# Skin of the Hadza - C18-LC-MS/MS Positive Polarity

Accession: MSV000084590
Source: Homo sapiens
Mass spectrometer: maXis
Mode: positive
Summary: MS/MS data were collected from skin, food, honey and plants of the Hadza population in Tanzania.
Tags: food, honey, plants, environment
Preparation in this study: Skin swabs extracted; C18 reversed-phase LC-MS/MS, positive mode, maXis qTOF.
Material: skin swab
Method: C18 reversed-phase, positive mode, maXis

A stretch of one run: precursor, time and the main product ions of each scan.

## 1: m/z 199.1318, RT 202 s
199.1316[100];183.1488[18];111.1190[10];138.0796[9];192.0195[9];184.1211[9];170.0900[8];168.0787[8];159.9668[8];97.9904[7]

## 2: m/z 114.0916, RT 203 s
114.0911[100];97.0698[13]

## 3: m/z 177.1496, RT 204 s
177.1511[100];101.0978[49];168.0766[44];136.0734[41];166.0952[38];102.1050[36];130.0104[36];115.9835[34];117.0672[31];106.9919[25]

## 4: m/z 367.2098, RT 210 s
367.2102[100];165.0924[58];169.0628[58];160.0781[56];229.0784[56];365.2543[56];171.1242[54];331.1207[54];332.1888[53];183.1088[50]

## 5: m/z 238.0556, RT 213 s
215.0394[100];197.1165[66];173.0508[55];216.0488[53];233.9568[53];219.0537[49];181.0984[45];162.0733[40];89.0558[38];154.9323[36]

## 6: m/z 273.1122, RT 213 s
135.0844[100];249.0952[100];232.0858[93];219.0870[88];103.0491[83];250.0913[81];165.9869[80];195.1035[80];215.1234[77];209.0749[75]

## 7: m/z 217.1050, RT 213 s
217.1050[100];173.1196[29];204.0430[29];151.0665[28];175.0759[26];194.9480[26];178.0930[25];135.0798[24];199.1338[24];176.9486[24]

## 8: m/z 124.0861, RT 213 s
124.0872[100];100.0558[30];91.0235[29];82.0272[24];93.0223[12]

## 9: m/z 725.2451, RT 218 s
725.2463[100];283.8668[77];337.2083[65];351.1649[63];416.0874[60];514.6547[58];418.1595[56];315.0442[54];307.2030[53];431.9798[53]

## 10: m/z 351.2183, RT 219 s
351.2141[100];349.1988[43];239.0547[39];173.1327[37];194.9822[31];167.1063[29];291.1618[28];211.0670[26];184.1190[25];97.0639[24]

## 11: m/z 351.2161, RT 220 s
351.2138[100];349.1924[59];164.9230[50];231.0949[44];209.0347[42];251.1232[39];308.1676[35];264.1003[35];274.1554[35];284.7035[35]

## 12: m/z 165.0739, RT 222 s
124.0877[100];141.9775[68];141.0410[61];140.0017[49];141.0245[43];96.9733[35];105.0710[35];125.9545[28];147.0781[26];125.0658[20]

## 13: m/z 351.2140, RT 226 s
351.2099[100];135.0774[88];334.1287[75];211.1247[73];127.0683[70];267.9330[70];81.0738[66];310.8994[62];314.1857[62];328.2132[62]

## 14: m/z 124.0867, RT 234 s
124.0863[100];100.0343[33];110.1053[28];83.9730[19];91.0334[6];121.1488[2]

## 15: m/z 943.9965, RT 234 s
761.9492[100];137.0657[98];611.0681[95];857.4841[95];732.5267[93];571.5556[92];615.0457[85];239.1224[82];288.9677[82];359.1228[82]

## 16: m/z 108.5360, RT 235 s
97.0267[100];90.9500[85];97.9887[73];98.0084[72]

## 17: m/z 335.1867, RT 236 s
335.1848[100];123.0800[29];225.0996[29];112.1130[28];97.0998[28];181.1046[26];231.1080[26];240.1005[26];111.0817[25];203.0738[25]

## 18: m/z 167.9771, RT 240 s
125.9894[100];143.9987[56];167.9781[53];84.9584[52];139.0532[50];97.0989[42];149.9374[41];122.9781[39];134.1319[33];110.0048[31]

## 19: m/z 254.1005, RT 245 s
172.0960[100];218.0989[90];87.0433[67];211.0137[67];172.1389[64];154.0202[60];174.0694[59];234.1206[59];97.0613[57];159.0097[56]

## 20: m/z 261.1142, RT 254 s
141.0253[100];143.9919[99];161.9854[99];244.0139[91];215.0631[89];225.1533[89];251.0991[89];178.9965[85];203.9985[83];240.0579[82]

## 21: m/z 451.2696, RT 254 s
451.2665[100];449.2532[30];165.0923[29];327.0774[27];348.2684[25];193.1182[23];339.1496[23];371.0583[22];447.8752[22];237.8920[21]

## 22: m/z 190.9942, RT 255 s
167.9772[100];167.0391[49];188.1247[43];139.9818[43];161.0652[41];98.9572[39];107.9522[37];138.9853[37];105.0713[36];149.9648[36]

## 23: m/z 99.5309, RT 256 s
88.0209[100];97.0271[74];79.0146[49];87.0095[38];88.0046[38];96.0068[34]

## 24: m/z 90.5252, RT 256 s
88.0244[100];81.5185[30];79.0152[25];85.5230[25];90.5254[25];88.5276[24];76.7227[2]

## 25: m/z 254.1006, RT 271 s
172.0981[100];254.1045[76];223.0960[39];87.0459[38];215.1238[34];194.0998[33];242.1071[32];167.1264[30];135.9665[29];139.1095[28]

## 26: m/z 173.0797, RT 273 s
114.0916[100];173.0828[93];149.9350[65];150.0649[62];95.0866[58];162.0102[54];163.0748[52];150.0105[51];97.9909[50];171.0326[48]

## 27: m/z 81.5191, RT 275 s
79.0174[100];78.9202[42];79.0350[14];79.4137[13]

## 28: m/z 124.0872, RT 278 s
124.0874[100];88.0221[56];100.0330[56];91.0261[34];98.0318[25];97.0271[22];113.0369[21];115.0431[20];89.0297[17];120.9429[17]

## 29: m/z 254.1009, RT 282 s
172.0968[100];254.1027[93];239.1509[30];214.1229[29];97.0636[25];162.0557[24];212.0234[24];147.1170[24];194.0689[23];158.0247[21]

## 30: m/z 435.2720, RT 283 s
435.2714[100];225.1197[46];246.0454[35];433.2570[35];392.1519[32];344.1905[30];334.2199[29];249.1801[29];392.2464[29];386.0419[27]

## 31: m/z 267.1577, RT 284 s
267.1555[100];242.1221[78];85.1041[57];83.0876[53];254.1157[50];173.0979[47];182.0656[46];242.9426[41];124.0497[40];245.0482[39]

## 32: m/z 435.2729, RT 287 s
435.2693[100];245.0765[33];144.9956[22];232.9216[22];361.2351[22];268.1226[21];381.2799[21];155.1135[21];376.3038[21];405.0647[21]

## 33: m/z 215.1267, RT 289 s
105.0555[100];207.0669[48];131.1069[40];199.0019[40];133.9634[36];151.0711[36];202.1207[36];184.9902[34];185.1444[33];198.0354[31]

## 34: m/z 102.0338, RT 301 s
88.0226[100];79.0175[85];100.0242[29];84.9595[26];76.0243[25];97.1362[25];97.0284[22];102.0326[19];80.0639[15];93.0993[15]

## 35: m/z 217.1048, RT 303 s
217.1041[100];183.9670[52];185.1202[48];186.1116[43];206.0699[43];199.1031[40];206.9870[40];158.9923[32];159.0851[28];160.0922[28]

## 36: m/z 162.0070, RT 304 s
139.9888[100];149.0619[85];162.0052[78];143.9955[52];137.0532[46];107.0736[46];149.0328[45];84.9556[41];76.8794[21];142.8626[4]

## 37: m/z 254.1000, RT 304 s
254.1001[100];172.0948[86];100.0417[60];181.0072[59];122.9932[57];97.9881[55];169.9963[54];173.0952[53];237.2064[47];95.0873[46]

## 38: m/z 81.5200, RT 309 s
79.0178[100];79.9591[16];75.6073[3]

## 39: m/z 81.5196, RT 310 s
79.0162[100];79.1238[16]

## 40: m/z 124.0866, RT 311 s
124.0866[100];108.9602[13]

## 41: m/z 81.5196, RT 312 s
79.0168[100];80.0173[29]

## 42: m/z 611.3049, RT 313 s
611.3017[100];156.0579[17];356.0232[16];155.0883[16];349.2247[16];423.2041[13];370.2451[12];391.2621[11];257.1067[11];593.3162[11]

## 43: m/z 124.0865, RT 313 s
124.0862[100];91.0273[15]

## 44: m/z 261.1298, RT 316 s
261.1293[100];250.1370[42];177.1145[37];198.0071[35];245.1063[33];83.0257[29];143.9948[29];241.1353[29];168.1423[27];191.0830[27]

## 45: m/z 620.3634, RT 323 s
415.2399[100];171.1005[86];227.1289[86];585.3336[73];228.1270[53];416.2325[49];603.3477[45];397.2237[44];382.7448[42];618.3607[40]

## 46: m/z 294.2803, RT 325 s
294.2828[100];277.2199[29];131.0895[21];107.0886[17];235.0904[15];165.1281[15];265.2614[14];201.0361[14];140.9993[13];194.8572[13]

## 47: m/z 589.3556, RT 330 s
241.1451[100];383.2424[82];227.1282[73];203.1257[65];589.3511[57];420.1949[56];137.0578[55];570.8725[55];132.1083[54];519.2214[54]

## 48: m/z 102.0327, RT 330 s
88.0218[100];79.0164[42];97.0277[31];90.0302[16];100.0317[16];80.0155[11];84.9610[9];90.9949[9];87.9726[7];93.0452[5]

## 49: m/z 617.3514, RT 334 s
617.3574[100];599.3497[78];411.2339[74];415.2374[71];301.0626[60];375.1600[59];393.2645[53];125.0977[47];245.1365[45];251.1717[45]

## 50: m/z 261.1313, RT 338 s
261.1324[100];219.1371[38];127.9372[36];227.1609[34];234.0725[34];99.0461[33];225.1494[33];218.1140[30];204.1453[28];229.8363[28]

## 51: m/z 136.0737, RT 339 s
136.0725[100];84.5147[2];88.2173[2]

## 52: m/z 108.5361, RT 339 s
98.0140[100];93.0570[55];95.0100[29]

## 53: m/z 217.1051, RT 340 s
217.1071[100];196.1048[40];176.1220[39];158.0819[37];205.1211[34];101.1147[34];182.0739[27];201.1173[21];208.9717[20];198.0334[18]

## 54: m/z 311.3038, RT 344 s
311.3068[100];139.0363[34];241.0863[32];199.1029[31];184.0611[31];137.1330[30];169.1133[30];304.1732[30];295.2350[29];251.0439[27]

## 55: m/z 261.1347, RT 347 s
180.9566[100];227.1699[75];143.9962[70];219.0487[69];101.0586[67];133.9706[61];184.1006[60];103.0511[58];213.0580[57];168.9664[54]

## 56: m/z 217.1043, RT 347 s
217.1035[100];197.9576[45];121.1001[31];157.0505[31];142.0939[29];210.0996[26];126.9675[25];176.9698[25];196.1268[25];148.1121[25]

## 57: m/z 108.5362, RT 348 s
87.0057[100];98.0179[61]

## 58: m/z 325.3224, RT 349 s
325.3211[100];233.1160[34];266.2930[34];97.0677[33];173.0989[33];307.1991[32];259.1200[29];284.2417[29];294.1375[29];125.1397[27]

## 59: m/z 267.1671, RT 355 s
98.9831[100];186.1193[30];155.0450[29];172.0944[26];212.1511[25];241.0568[25];109.0977[25];221.1437[24];153.0627[22];162.9406[22]

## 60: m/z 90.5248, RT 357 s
88.0220[100];79.0163[83]
